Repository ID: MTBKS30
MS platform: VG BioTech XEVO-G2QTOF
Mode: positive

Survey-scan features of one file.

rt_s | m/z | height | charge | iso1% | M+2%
321 | 449.293 | 2.2e2 | - | - | -
321 | 439.254 | 1.7e2 | - | - | -
321 | 291.194 | 1.7e2 | - | - | -
321 | 369.113 | 1.7e2 | - | - | -
321 | 231.137 | 1.2e2 | - | - | -
321 | 315.136 | 1.2e2 | - | - | -
322 | 662.237 | 5.1e2 | - | - | -
322 | 158.002 | 2.5e2 | - | - | -
322 | 468.239 | 1.7e2 | - | - | -
322 | 647.242 | 1.6e2 | - | - | -
322 | 155.105 | 1.4e2 | - | - | -
324 | 543.195 | 3.6e2 | - | - | -
324 | 325.112 | 2.3e2 | - | - | -
324 | 628.257 | 1.7e2 | - | - | -
326 | 314.135 | 3.0e2 | - | - | -
326 | 417.159 | 2.1e2 | - | - | -
326 | 249.151 | 1.8e2 | - | - | -
326 | 153.126 | 1.6e2 | - | - | -
326 | 164.039 | 1.4e2 | - | - | -
327 | 495.197 | 2.9e2 | - | - | -
327 | 417.153 | 2.5e2 | - | - | -
327 | 217.159 | 2.3e2 | - | - | -
327 | 175.143 | 2.2e2 | - | - | -
327 | 667.225 | 1.5e2 | - | - | -
327 | 149.130 | 1.3e2 | - | - | -
328 | 586.231 | 4.6e2 | - | - | -
328 | 530.212 | 3.2e2 | - | - | -
328 | 499.227 | 2.6e2 | - | - | -
328 | 293.210 | 1.9e2 | - | - | -
330 | 481.184 | 3.8e2 | - | - | -
330 | 133.101 | 2.6e2 | - | - | -
330 | 317.217 | 2.4e2 | - | - | -
330 | 119.084 | 2.2e2 | - | - | -
330 | 187.147 | 2.0e2 | - | - | -
330 | 125.094 | 1.5e2 | - | - | -
330 | 247.174 | 1.2e2 | - | - | -
333 | 233.187 | 3.7e2 | - | - | -
333 | 535.289 | 2.8e2 | - | - | -
333 | 224.163 | 2.0e2 | - | - | -
333 | 668.193 | 2.0e2 | - | - | -
333 | 147.930 | 1.6e2 | - | - | -
333 | 319.230 | 1.4e2 | - | - | -
333 | 151.110 | 1.2e2 | - | - | -
333 | 137.059 | 1.1e2 | - | - | -
334 | 628.156 | 2.3e2 | - | - | -
334 | 565.192 | 1.4e2 | - | - | -
334 | 614.275 | 1.2e2 | - | - | -
335 | 383.333 | 4.2e2 | - | - | -
335 | 139.110 | 2.7e2 | - | - | -
335 | 646.241 | 2.1e2 | - | - | -
335 | 269.215 | 2.0e2 | - | - | -
335 | 763.147 | 2.0e2 | - | - | -
335 | 491.164 | 4.4e2 | - | - | -
335 | 191.141 | 3.6e2 | - | - | -
335 | 565.222 | 2.6e2 | - | - | -
335 | 130.010 | 1.9e2 | - | - | -
335 | 355.112 | 1.5e2 | - | - | -
335 | 632.270 | 1.4e2 | - | - | -
336 | 466.196 | 2.7e2 | - | - | -
336 | 164.039 | 2.0e2 | - | - | -
337 | 277.219 | 4.4e2 | - | - | -
337 | 869.353 | 3.5e2 | - | - | -
337 | 449.110 | 3.0e2 | - | - | -
337 | 177.053 | 1.9e2 | - | - | -
337 | 233.153 | 1.6e2 | - | - | -
338 | 158.961 | 5.1e2 | - | - | -
338 | 277.212 | 4.9e2 | - | - | -
338 | 110.020 | 2.3e2 | - | - | -
338 | 678.242 | 1.6e2 | - | - | -
338 | 173.134 | 1.5e2 | - | - | -
338 | 851.331 | 1.4e2 | - | - | -
338 | 251.138 | 1.3e2 | - | - | -
338 | 229.160 | 1.2e2 | - | - | -
338 | 137.095 | 1.2e2 | - | - | -
338 | 111.019 | 4.8e2 | - | - | -
338 | 644.261 | 3.3e2 | - | - | -
338 | 648.207 | 1.9e2 | - | - | -
340 | 158.003 | 3.8e2 | - | - | -
340 | 181.123 | 3.5e2 | - | - | -
340 | 207.138 | 3.0e2 | - | - | -
341 | 525.263 | 4.1e2 | - | - | -
341 | 307.265 | 3.1e2 | - | - | -
341 | 224.168 | 2.3e2 | - | - | -
341 | 481.244 | 1.7e2 | - | - | -
341 | 621.174 | 3.0e2 | - | - | -
341 | 143.040 | 1.9e2 | - | - | -
341 | 545.229 | 1.4e2 | - | - | -
342 | 648.275 | 3.0e2 | - | - | -
342 | 673.283 | 1.7e2 | - | - | -
342 | 523.211 | 1.5e2 | - | - | -
343 | 703.264 | 3.0e2 | - | - | -
343 | 465.184 | 2.5e2 | - | - | -
343 | 333.090 | 2.3e2 | - | - | -
343 | 449.123 | 1.2e2 | - | - | -
344 | 547.207 | 5.2e2 | 1 | 40 | -
345 | 209.155 | 2.0e2 | - | - | -
348 | 323.257 | 4.0e2 | - | - | -
348 | 641.198 | 2.6e2 | - | - | -
348 | 287.239 | 2.0e2 | - | - | -
348 | 269.226 | 2.0e2 | - | - | -
348 | 175.145 | 1.8e2 | - | - | -
348 | 567.229 | 1.6e2 | - | - | -
348 | 133.103 | 1.5e2 | - | - | -
349 | 465.193 | 2.9e2 | - | - | -
349 | 749.144 | 2.0e2 | - | - | -
349 | 465.318 | 1.6e2 | - | - | -
349 | 147.118 | 1.4e2 | - | - | -
349 | 188.959 | 1.4e2 | - | - | -
349 | 431.315 | 1.2e2 | - | - | -
351 | 747.140 | 3.7e2 | - | - | -
351 | 467.233 | 2.3e2 | - | - | -
351 | 147.115 | 1.8e2 | - | - | -
351 | 1220.329 | 1.6e2 | - | - | -
353 | 383.333 | 5.3e2 | - | - | -
353 | 591.160 | 3.4e2 | - | - | -
353 | 749.128 | 2.5e2 | - | - | -
353 | 643.373 | 2.4e2 | - | - | -
353 | 745.117 | 1.2e2 | - | - | -
354 | 525.251 | 1.9e2 | - | - | -
354 | 109.100 | 1.7e2 | - | - | -
354 | 634.284 | 1.7e2 | - | - | -
354 | 277.219 | 1.6e2 | - | - | -
354 | 127.038 | 1.3e2 | - | - | -
357 | 314.137 | 2.5e2 | - | - | -
357 | 660.258 | 2.0e2 | - | - | -
357 | 186.955 | 1.3e2 | - | - | -
358 | 909.451 | 2.0e2 | - | - | -
358 | 295.229 | 1.4e2 | - | - | -
358 | 157.121 | 1.3e2 | - | - | -
359 | 271.062 | 4.0e2 | - | - | -
359 | 128.949 | 1.7e2 | - | - | -
359 | 163.038 | 3.6e2 | - | - | -
359 | 275.200 | 2.1e2 | - | - | -
359 | 451.323 | 1.3e2 | - | - | -
359 | 188.958 | 1.2e2 | - | - | -
360 | 449.107 | 3.0e2 | - | - | -
360 | 644.252 | 1.9e2 | - | - | -
360 | 293.213 | 1.5e2 | - | - | -
360 | 143.040 | 1.4e2 | - | - | -
360 | 224.162 | 2.8e2 | - | - | -
360 | 670.267 | 2.1e2 | - | - | -
360 | 111.522 | 1.7e2 | - | - | -
360 | 102.012 | 1.3e2 | - | - | -
361 | 614.282 | 3.7e2 | - | - | -
361 | 158.001 | 3.7e2 | - | - | -
361 | 564.213 | 3.4e2 | 1 | 43 | -
361 | 664.258 | 2.0e2 | - | - | -
361 | 445.298 | 1.6e2 | - | - | -
362 | 572.250 | 5.3e2 | - | - | -
362 | 379.333 | 5.1e2 | - | - | -
362 | 207.067 | 2.9e2 | - | - | -
362 | 541.269 | 2.5e2 | - | - | -
362 | 130.965 | 2.3e2 | - | - | -
362 | 231.047 | 1.5e2 | - | - | -
363 | 645.398 | 4.3e2 | - | - | -
363 | 287.241 | 3.8e2 | - | - | -
363 | 526.218 | 2.0e2 | - | - | -
363 | 570.231 | 1.3e2 | - | - | -
363 | 355.103 | 1.3e2 | - | - | -
363 | 571.235 | 1.3e2 | - | - | -
364 | 291.195 | 1.5e2 | - | - | -
364 | 169.975 | 1.3e2 | - | - | -
364 | 158.959 | 4.8e2 | - | - | -
364 | 529.209 | 4.3e2 | - | - | -
364 | 483.200 | 4.2e2 | - | - | -
364 | 984.290 | 4.1e2 | - | - | -
364 | 301.210 | 2.8e2 | - | - | -
364 | 579.227 | 2.0e2 | - | - | -
364 | 646.271 | 1.3e2 | - | - | -
365 | 301.068 | 5.6e2 | - | - | -
365 | 527.198 | 4.5e2 | - | - | -
365 | 441.299 | 4.3e2 | - | - | -
365 | 634.311 | 2.7e2 | - | - | -
365 | 201.163 | 1.9e2 | - | - | -
365 | 629.244 | 1.8e2 | - | - | -
365 | 525.228 | 4.0e2 | - | - | -
365 | 661.154 | 2.1e2 | - | - | -
365 | 224.167 | 2.0e2 | - | - | -
365 | 127.041 | 1.6e2 | - | - | -
365 | 547.208 | 1.5e2 | - | - | -
365 | 173.131 | 1.4e2 | - | - | -
366 | 543.244 | 2.5e2 | - | - | -
366 | 527.189 | 5.6e2 | - | - | -
366 | 497.226 | 4.1e2 | - | - | -
366 | 203.177 | 2.9e2 | - | - | -
366 | 526.240 | 1.6e2 | - | - | -
366 | 1000.480 | 1.2e2 | - | - | -
366 | 640.226 | 3.7e2 | - | - | -
366 | 496.238 | 2.1e2 | - | - | -
366 | 149.930 | 1.3e2 | - | - | -
367 | 453.266 | 2.5e2 | - | - | -
367 | 465.226 | 2.1e2 | - | - | -
367 | 641.213 | 1.2e2 | - | - | -
367 | 538.217 | 2.3e2 | - | - | -
368 | 642.233 | 1.1e2 | - | - | -
368 | 449.114 | 3.1e2 | - | - | -
368 | 147.118 | 2.1e2 | - | - | -
368 | 483.248 | 1.6e2 | - | - | -
368 | 630.286 | 1.3e2 | - | - | -
368 | 314.139 | 1.3e2 | - | - | -
369 | 130.008 | 3.1e2 | - | - | -
369 | 1082.605 | 1.9e2 | - | - | -
369 | 592.291 | 1.4e2 | - | - | -
369 | 540.227 | 1.3e2 | - | - | -
369 | 497.249 | 2.5e2 | - | - | -
369 | 635.309 | 2.0e2 | - | - | -
369 | 184.982 | 1.9e2 | - | - | -
369 | 147.930 | 1.4e2 | - | - | -
369 | 521.195 | 2.2e2 | - | - | -
369 | 498.228 | 1.9e2 | - | - | -
370 | 449.105 | 2.9e2 | - | - | -
370 | 153.125 | 2.2e2 | - | - | -
370 | 317.212 | 1.9e2 | - | - | -
370 | 498.245 | 1.3e2 | - | - | -
370 | 947.404 | 1.3e2 | - | - | -
370 | 515.237 | 1.1e2 | - | - | -
370 | 610.164 | 1.5e2 | - | - | -
370 | 188.957 | 1.3e2 | - | - | -
370 | 462.197 | 3.9e2 | - | - | -
370 | 133.101 | 2.3e2 | - | - | -
370 | 636.321 | 1.3e2 | - | - | -
371 | 459.313 | 3.6e2 | - | - | -
371 | 453.269 | 2.9e2 | - | - | -
371 | 441.291 | 2.1e2 | - | - | -
371 | 574.264 | 1.9e2 | - | - | -
371 | 287.239 | 1.8e2 | - | - | -
371 | 585.177 | 1.6e2 | - | - | -
371 | 687.274 | 1.5e2 | - | - | -
371 | 632.220 | 1.5e2 | - | - | -
371 | 355.098 | 1.2e2 | - | - | -
372 | 634.309 | 4.8e2 | - | - | -
372 | 423.285 | 4.0e2 | - | - | -
372 | 559.218 | 2.0e2 | - | - | -
372 | 295.222 | 1.6e2 | - | - | -
373 | 690.222 | 6.0e2 | - | - | -
373 | 143.039 | 1.9e2 | - | - | -
373 | 560.221 | 1.6e2 | - | - | -
373 | 493.175 | 1.6e2 | - | - | -
373 | 690.263 | 1.3e2 | - | - | -
373 | 640.170 | 2.9e2 | 1 | 43 | -
373 | 467.236 | 2.9e2 | - | - | -
373 | 687.263 | 2.3e2 | - | - | -
373 | 671.349 | 1.5e2 | - | - | -
373 | 650.306 | 5.2e2 | - | - | -
373 | 609.166 | 2.8e2 | - | - | -
373 | 527.186 | 2.5e2 | - | - | -
373 | 523.203 | 2.3e2 | - | - | -
373 | 690.201 | 1.9e2 | - | - | -
373 | 207.064 | 1.7e2 | - | - | -
374 | 691.270 | 5.6e2 | - | - | -
374 | 169.977 | 2.3e2 | - | - | -
374 | 655.276 | 1.9e2 | - | - | -
374 | 1082.454 | 1.3e2 | - | - | -
374 | 616.297 | 3.5e2 | - | - | -
374 | 511.212 | 3.3e2 | - | - | -
374 | 481.192 | 2.5e2 | - | - | -
374 | 689.246 | 1.6e2 | - | - | -
374 | 386.092 | 4.3e2 | 2 | 57 | -
374 | 369.112 | 2.2e2 | - | - | -
374 | 171.149 | 1.2e2 | - | - | -
375 | 512.204 | 3.6e2 | - | - | -
375 | 657.287 | 2.8e2 | - | - | -
375 | 130.048 | 1.3e2 | - | - | -
375 | 626.284 | 1.2e2 | - | - | -
375 | 164.035 | 2.1e2 | - | - | -
375 | 449.112 | 1.8e2 | - | - | -
375 | 225.145 | 1.6e2 | - | - | -
375 | 269.223 | 1.5e2 | - | - | -
375 | 207.137 | 1.5e2 | - | - | -
375 | 636.311 | 1.3e2 | - | - | -
375 | 385.591 | 1.2e2 | - | - | -
376 | 1348.418 | 4.2e2 | 1 | 82 | -
376 | 406.606 | 3.0e2 | - | - | -
376 | 646.265 | 2.7e2 | - | - | -
376 | 720.289 | 2.2e2 | - | - | -
376 | 251.139 | 1.8e2 | - | - | -
376 | 400.360 | 1.8e2 | - | - | -
376 | 693.246 | 1.5e2 | - | - | -
376 | 717.280 | 1.4e2 | - | - | -
376 | 603.192 | 1.1e2 | - | - | -
376 | 678.232 | 3.8e2 | - | - | -
376 | 646.278 | 3.2e2 | - | - | -
376 | 713.174 | 2.9e2 | - | - | -
376 | 497.228 | 2.1e2 | - | - | -
376 | 369.616 | 2.0e2 | - | - | -
376 | 209.150 | 1.4e2 | - | - | -
377 | 385.093 | 3.4e2 | - | - | -
377 | 634.315 | 3.2e2 | - | - | -
377 | 481.224 | 2.3e2 | - | - | -
377 | 523.201 | 2.3e2 | - | - | -
377 | 595.183 | 2.0e2 | - | - | -
377 | 139.987 | 1.1e2 | - | - | -
377 | 110.019 | 3.2e2 | - | - | -
377 | 609.161 | 3.1e2 | - | - | -
377 | 163.036 | 2.6e2 | - | - | -
377 | 130.008 | 2.4e2 | - | - | -
377 | 407.603 | 1.6e2 | - | - | -
378 | 539.205 | 1.6e2 | - | - | -
378 | 203.181 | 1.4e2 | - | - | -
378 | 130.966 | 2.1e2 | - | - | -
378 | 537.210 | 1.8e2 | - | - | -
378 | 624.197 | 1.7e2 | - | - | -
378 | 618.318 | 1.4e2 | - | - | -
378 | 483.190 | 1.1e2 | - | - | -
379 | 224.161 | 2.8e2 | - | - | -
379 | 1083.035 | 1.8e2 | - | - | -
379 | 111.522 | 1.5e2 | - | - | -
379 | 570.255 | 1.2e2 | - | - | -
379 | 169.120 | 2.0e2 | - | - | -
379 | 545.236 | 1.3e2 | - | - | -
379 | 223.990 | 1.3e2 | - | - | -
379 | 423.280 | 1.2e2 | - | - | -
379 | 545.214 | 1.7e2 | - | - | -
379 | 648.214 | 1.7e2 | - | - | -
379 | 483.208 | 1.7e2 | - | - | -
379 | 90.506 | 1.5e2 | - | - | -
379 | 635.316 | 1.2e2 | - | - | -
381 | 153.126 | 2.8e2 | - | - | -
381 | 453.264 | 2.6e2 | - | - | -
381 | 449.106 | 2.4e2 | - | - | -
381 | 295.224 | 2.3e2 | - | - | -
381 | 537.232 | 1.7e2 | - | - | -
381 | 109.101 | 1.3e2 | - | - | -
381 | 558.251 | 1.2e2 | - | - | -
381 | 572.250 | 5.2e2 | - | - | -
381 | 441.306 | 1.6e2 | - | - | -
381 | 1082.735 | 1.5e2 | - | - | -
381 | 571.227 | 1.1e2 | - | - | -
382 | 413.302 | 2.1e2 | - | - | -
382 | 441.296 | 2.0e2 | - | - | -
382 | 659.419 | 2.2e2 | - | - | -
382 | 240.157 | 1.7e2 | - | - | -
382 | 155.106 | 1.7e2 | - | - | -
382 | 169.975 | 1.6e2 | - | - | -
382 | 207.061 | 1.4e2 | - | - | -
382 | 634.306 | 3.2e2 | - | - | -
382 | 224.159 | 2.4e2 | - | - | -
382 | 355.101 | 1.9e2 | - | - | -
383 | 623.208 | 2.5e2 | - | - | -
383 | 674.207 | 1.6e2 | - | - | -
383 | 207.139 | 1.5e2 | - | - | -
383 | 677.424 | 1.4e2 | - | - | -
383 | 652.258 | 3.7e2 | - | - | -
383 | 566.149 | 1.4e2 | - | - | -
383 | 567.161 | 1.7e2 | - | - | -
383 | 102.011 | 1.5e2 | - | - | -
383 | 184.983 | 1.4e2 | - | - | -
383 | 453.273 | 1.4e2 | - | - | -
383 | 169.979 | 2.6e2 | - | - | -
383 | 483.196 | 2.2e2 | - | - | -
383 | 603.206 | 1.4e2 | - | - | -
383 | 493.186 | 1.4e2 | - | - | -
383 | 143.042 | 1.3e2 | - | - | -
383 | 653.255 | 1.2e2 | - | - | -
384 | 537.189 | 5.7e2 | - | - | -
384 | 530.214 | 2.9e2 | - | - | -
384 | 546.229 | 2.7e2 | - | - | -
384 | 544.307 | 1.7e2 | - | - | -
384 | 130.050 | 1.6e2 | - | - | -
384 | 517.265 | 1.5e2 | - | - | -
384 | 223.165 | 1.4e2 | - | - | -
384 | 287.233 | 1.2e2 | - | - | -
384 | 481.223 | 4.9e2 | - | - | -
384 | 499.229 | 3.4e2 | - | - | -
384 | 499.236 | 3.3e2 | - | - | -
384 | 190.957 | 2.2e2 | - | - | -
384 | 463.214 | 1.9e2 | - | - | -
384 | 184.985 | 1.7e2 | - | - | -
384 | 635.312 | 1.5e2 | - | - | -
384 | 482.214 | 1.3e2 | - | - | -
385 | 624.204 | 1.4e2 | - | - | -
385 | 544.290 | 3.8e2 | - | - | -
385 | 527.184 | 1.9e2 | - | - | -
385 | 148.058 | 1.8e2 | - | - | -
385 | 305.254 | 1.6e2 | - | - | -
385 | 691.313 | 1.3e2 | - | - | -
385 | 307.171 | 3.7e2 | - | - | -
385 | 509.173 | 2.9e2 | - | - | -
385 | 186.957 | 2.1e2 | - | - | -
385 | 543.186 | 1.6e2 | - | - | -
385 | 538.182 | 1.5e2 | - | - | -
386 | 673.274 | 2.6e2 | - | - | -
386 | 537.179 | 2.5e2 | - | - | -
386 | 566.209 | 2.5e2 | 1 | 40 | -
386 | 298.135 | 2.2e2 | - | - | -
386 | 712.237 | 2.2e2 | - | - | -
386 | 677.221 | 2.2e2 | - | - | -
386 | 139.987 | 1.7e2 | - | - | -
386 | 689.303 | 4.5e2 | - | - | -
386 | 690.308 | 3.3e2 | - | - | -
386 | 462.204 | 2.2e2 | - | - | -
386 | 125.060 | 2.1e2 | - | - | -
386 | 164.037 | 1.6e2 | - | - | -
386 | 694.263 | 1.3e2 | - | - | -
387 | 690.314 | 3.2e2 | - | - | -
387 | 711.230 | 2.0e2 | - | - | -
387 | 130.004 | 2.0e2 | - | - | -
387 | 515.220 | 2.0e2 | - | - | -
387 | 717.335 | 1.6e2 | - | - | -
387 | 431.226 | 1.5e2 | - | - | -
